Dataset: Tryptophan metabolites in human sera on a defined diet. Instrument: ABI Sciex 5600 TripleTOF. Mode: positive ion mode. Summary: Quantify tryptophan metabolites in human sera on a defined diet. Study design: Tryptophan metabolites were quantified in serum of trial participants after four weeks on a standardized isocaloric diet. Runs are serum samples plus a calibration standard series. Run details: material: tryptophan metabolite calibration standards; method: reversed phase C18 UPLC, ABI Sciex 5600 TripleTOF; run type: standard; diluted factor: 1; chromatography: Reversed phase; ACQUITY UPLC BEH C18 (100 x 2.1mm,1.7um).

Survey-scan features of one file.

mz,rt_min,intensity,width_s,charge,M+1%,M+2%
160.113,5.48,7.4e1,51,-,-,-
101.069,5.48,6.4e1,18,-,-,-
226.983,5.48,6.0e1,25,-,-,-
143.004,5.48,5.6e1,25,-,-,-
153.144,5.48,5.5e1,23,-,-,-
125.977,5.52,1.5e2,69,-,-,-
185.006,5.52,1.1e2,48,-,-,-
229.242,5.52,9.1e1,41,-,-,-
183.099,5.52,7.5e1,23,-,-,-
168.083,5.52,6.7e1,16,-,-,-
137.108,5.52,5.6e1,11,-,-,-
79.005,5.56,9.5e1,53,-,-,-
98.069,5.56,6.5e1,69,-,-,-
121.076,5.56,5.4e1,16,-,-,-
71.054,5.56,3.6e1,23,-,-,-
184.906,5.60,2.1e2,18,-,-,-
154.983,5.60,2.1e2,9,-,-,-
172.011,5.60,1.9e2,53,-,-,-
303.919,5.60,1.9e2,16,-,-,-
188.075,5.60,1.7e2,14,-,-,-
157.101,5.60,1.5e2,16,-,-,-
179.128,5.60,1.4e2,14,-,-,-
182.983,5.60,1.3e2,34,-,-,-
96.670,5.60,1.2e2,14,-,-,-
153.070,5.60,1.2e2,32,-,-,-
305.193,5.60,1.1e2,28,-,-,-
112.086,5.60,1.0e2,53,-,-,-
241.910,5.60,1.0e2,16,-,-,-
258.131,5.60,1.0e2,23,-,-,-
104.965,5.60,1.0e2,30,-,-,-
144.011,5.60,1.0e2,21,-,-,-
182.138,5.60,9.2e1,18,-,-,-
286.958,5.60,9.0e1,30,-,-,-
275.194,5.60,8.9e1,23,-,-,-
234.971,5.60,7.1e1,28,-,-,-
105.944,5.60,5.8e1,37,-,-,-
123.109,5.60,4.2e1,14,-,-,-
213.147,5.64,1.1e2,30,-,-,-
56.052,5.64,1.1e2,21,-,-,-
143.096,5.64,6.9e1,62,-,-,-
